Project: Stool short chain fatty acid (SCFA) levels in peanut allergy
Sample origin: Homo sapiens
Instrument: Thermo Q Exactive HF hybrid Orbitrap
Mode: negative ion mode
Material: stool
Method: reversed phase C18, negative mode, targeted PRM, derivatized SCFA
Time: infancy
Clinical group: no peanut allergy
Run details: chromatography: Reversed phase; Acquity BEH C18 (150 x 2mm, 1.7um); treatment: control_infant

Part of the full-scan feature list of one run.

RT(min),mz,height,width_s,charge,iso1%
4.60,174.914,2.4e4,9,-,-
4.60,235.861,2.3e4,9,-,-
4.60,339.910,9.0e3,6,-,-
4.60,417.926,6.1e3,6,-,-
4.60,423.844,6.1e3,3,-,-
4.60,167.071,5.8e3,8,-,-
4.60,231.854,5.3e3,2,-,-
4.61,192.971,7.8e3,5,-,-
4.61,301.878,5.3e3,3,-,-
4.62,237.908,6.6e3,2,-,-
4.62,358.820,4.8e3,2,-,-
4.63,166.013,7.4e3,8,-,-
4.63,353.857,6.9e3,6,-,-
4.63,189.858,8.8e3,51,-,-
4.63,312.936,6.3e3,9,-,-
4.63,164.895,6.2e3,9,-,-
4.63,394.842,5.9e3,5,-,-
4.63,345.865,5.8e3,2,-,-
4.64,199.899,1.7e4,2,-,-
4.64,185.043,7.3e3,13,-,-
4.64,242.900,6.3e3,13,-,-
4.64,363.876,7.1e3,2,-,-
4.64,185.118,6.9e3,5,-,-
4.64,281.855,5.2e3,3,-,-
4.65,235.990,2.2e4,6,-,-
4.65,154.918,2.0e4,108,-,-
4.65,181.016,1.2e4,6,-,-
4.65,207.984,1.1e4,6,-,-
4.65,181.917,8.4e3,31,-,-
4.65,302.943,7.8e3,3,-,-
4.65,183.027,5.4e3,3,-,-
4.65,234.955,5.0e3,3,-,-
4.65,166.926,2.8e4,2,-,-
4.65,231.956,5.2e3,3,-,-
4.65,160.962,8.6e3,24,-,-
4.65,168.905,8.5e3,3,-,-
4.65,180.812,8.2e3,15,-,-
4.65,277.907,6.0e3,1,-,-
4.65,327.907,5.8e3,6,-,-
4.65,301.878,5.2e3,6,-,-
4.66,226.911,7.7e3,18,-,-
4.66,168.836,7.0e3,3,-,-
4.66,470.253,5.6e3,2,-,-
4.66,171.940,5.4e3,3,-,-
4.66,209.929,4.9e3,2,-,-
4.66,219.000,9.6e3,65,-,-
4.66,436.878,7.7e3,2,-,-
4.66,354.896,6.9e3,1,-,-
4.66,236.912,6.8e3,3,-,-
4.66,165.019,6.1e3,3,-,-
4.66,289.891,6.0e3,4,-,-
4.67,259.916,6.5e3,3,-,-
4.67,266.910,6.1e3,4,-,-
4.67,173.926,5.7e3,4,-,-
4.67,183.066,5.3e3,6,-,-
4.68,370.887,1.2e4,26,-,-
4.68,151.012,1.2e4,63,-,-
4.68,323.939,6.5e3,5,-,-
4.68,198.885,6.5e3,3,-,-
4.68,219.845,5.9e3,2,-,-
4.68,164.035,5.1e3,3,-,-
4.68,355.856,1.1e4,53,-,-
4.68,417.926,7.2e3,2,-,-
4.68,155.873,5.4e3,6,-,-
4.68,344.867,5.2e3,3,-,-
4.69,166.014,6.3e3,6,-,-
4.69,332.932,4.8e3,2,-,-
4.69,199.899,2.0e4,2,-,-
4.69,339.912,9.0e3,7,-,-
4.69,286.901,5.4e3,14,-,-
4.69,213.887,5.0e3,2,-,-
4.70,407.873,1.1e4,43,-,-
4.70,254.078,1.1e4,4,-,-
4.70,489.830,8.5e3,64,-,-
4.70,290.972,6.5e3,6,-,-
4.70,246.886,5.6e3,4,-,-
4.70,226.898,5.0e3,3,-,-
4.71,365.815,5.4e3,4,-,-
4.71,223.918,4.9e3,4,-,-
4.71,235.861,2.1e4,5,-,-
4.71,174.998,9.8e3,2,-,-
4.71,235.993,9.2e3,2,-,-
4.71,196.894,6.7e3,4,-,-
4.71,182.988,5.9e3,3,-,-
4.71,481.877,5.3e3,2,-,-
4.72,181.937,1.3e4,91,-,-
4.72,199.097,6.4e3,5,-,-
4.72,156.915,6.0e3,9,-,-
4.72,373.849,5.8e3,6,-,-
4.72,215.926,5.8e3,2,-,-
4.72,378.846,5.4e3,3,-,-
4.72,287.919,5.4e3,4,-,-
4.73,199.899,1.8e4,4,-,-
4.73,239.015,7.1e3,12,-,-
4.73,237.908,6.9e3,3,-,-
4.73,243.010,6.2e3,9,-,-
4.73,345.865,6.1e3,5,-,-
4.73,277.907,5.8e3,4,-,-
4.74,229.988,2.6e4,4,-,-
4.74,174.996,2.4e4,4,-,-
4.74,190.975,9.4e3,9,-,-
4.74,254.927,8.3e3,10,-,-
4.74,233.910,6.0e3,5,-,-
4.74,226.111,6.0e3,5,-,-
4.74,228.903,5.8e3,5,-,-
4.74,248.900,2.7e4,103,-,-
4.74,436.878,7.0e3,6,-,-
4.74,180.813,6.4e3,2,-,-
4.74,363.876,6.1e3,5,-,-
4.74,171.940,5.5e3,3,-,-
4.75,210.937,6.2e3,2,-,-
4.75,261.920,5.9e3,11,-,-
4.75,228.964,5.8e3,3,-,-
4.75,228.994,8.9e3,43,-,-
4.75,339.911,8.3e3,5,-,-
4.75,355.894,8.1e3,9,-,-
4.76,154.898,9.0e3,59,-,-
4.76,168.836,6.5e3,6,-,-
4.76,213.887,6.0e3,7,-,-
4.76,259.916,5.7e3,3,-,-
4.76,325.863,8.1e3,46,-,-
4.76,198.885,5.9e3,3,-,-
4.76,200.919,5.8e3,5,-,-
4.76,161.884,5.0e3,2,-,-
4.77,430.863,9.4e3,55,-,-
4.77,332.922,7.9e3,12,-,-
4.77,226.970,7.4e3,2,-,-
4.77,281.855,6.1e3,3,-,-
4.77,240.925,5.4e3,4,-,-
4.77,265.928,5.4e3,3,-,-
4.77,185.118,5.0e3,3,-,-
4.77,198.922,9.7e3,14,-,-
4.77,226.871,8.4e3,61,-,-
4.77,445.832,8.0e3,7,-,-
4.77,404.847,7.8e3,3,-,-
4.77,287.913,7.6e3,24,-,-
4.77,245.947,5.3e3,3,-,-
4.77,417.926,9.7e3,35,-,-
4.77,324.943,8.6e3,12,-,-
4.77,158.892,6.4e3,6,-,-
4.77,182.988,5.8e3,2,-,-
4.77,242.876,5.6e3,9,-,-
4.77,411.882,5.0e3,2,-,-
4.78,199.899,1.6e4,2,-,-
4.78,168.905,1.1e4,9,-,-
4.78,169.011,6.8e3,10,-,-
4.78,344.867,6.0e3,3,-,-
4.78,325.907,5.9e3,9,-,-
4.78,394.842,5.6e3,3,-,-
4.78,353.857,7.7e3,10,-,-
4.78,401.883,5.9e3,6,-,-
4.78,332.860,4.9e3,3,-,-
4.79,339.911,9.9e3,4,-,-
4.79,302.942,5.1e3,3,-,-
4.79,384.863,8.4e3,20,-,-
4.79,194.966,5.6e3,4,-,-
4.80,271.902,7.7e3,16,-,-
4.80,199.899,1.6e4,2,-,-
4.80,215.926,6.3e3,6,-,-
4.80,237.908,6.1e3,7,-,-
4.80,164.895,5.6e3,4,-,-
4.81,166.013,7.5e3,4,-,-
4.81,318.891,5.1e3,2,-,-
4.81,423.843,5.1e3,2,-,-
4.81,339.911,1.1e4,4,-,-
4.81,332.923,8.9e3,4,-,-
4.81,308.899,6.2e3,5,-,-
4.81,411.882,5.4e3,2,-,-
4.81,266.910,5.3e3,4,-,-
4.81,489.872,5.2e3,2,-,-
4.81,442.895,4.8e3,2,-,-
4.82,224.068,1.1e4,5,-,-
4.82,309.085,9.3e3,3,-,-
4.82,396.882,8.0e3,41,-,-
4.82,300.920,7.7e3,19,-,-
4.82,420.908,6.0e3,15,-,-
4.82,264.929,5.2e3,2,-,-
4.82,227.924,7.6e3,10,-,-
4.83,174.997,2.4e4,5,-,-
4.83,235.990,2.1e4,5,-,-
4.83,181.016,1.1e4,5,-,-
4.83,271.925,1.1e4,13,-,-
4.83,316.907,1.0e4,69,-,-
4.83,207.984,1.0e4,5,-,-
4.83,157.862,5.6e3,3,-,-
4.83,199.899,1.5e4,1,-,-
4.83,180.813,8.0e3,4,-,-
4.83,327.907,7.2e3,18,-,-
4.83,242.900,7.0e3,8,-,-
4.83,182.988,6.5e3,5,-,-
4.83,167.071,5.5e3,2,-,-
4.83,156.915,5.0e3,3,-,-
4.84,243.011,5.8e3,8,-,-
4.84,280.941,5.0e3,1,-,-
4.84,254.942,8.0e3,17,-,-
4.84,352.920,5.4e3,3,-,-
4.84,366.931,5.9e3,5,-,-
4.84,177.952,5.5e3,12,-,-
4.85,212.984,6.7e3,4,-,-
4.85,287.919,4.9e3,3,-,-
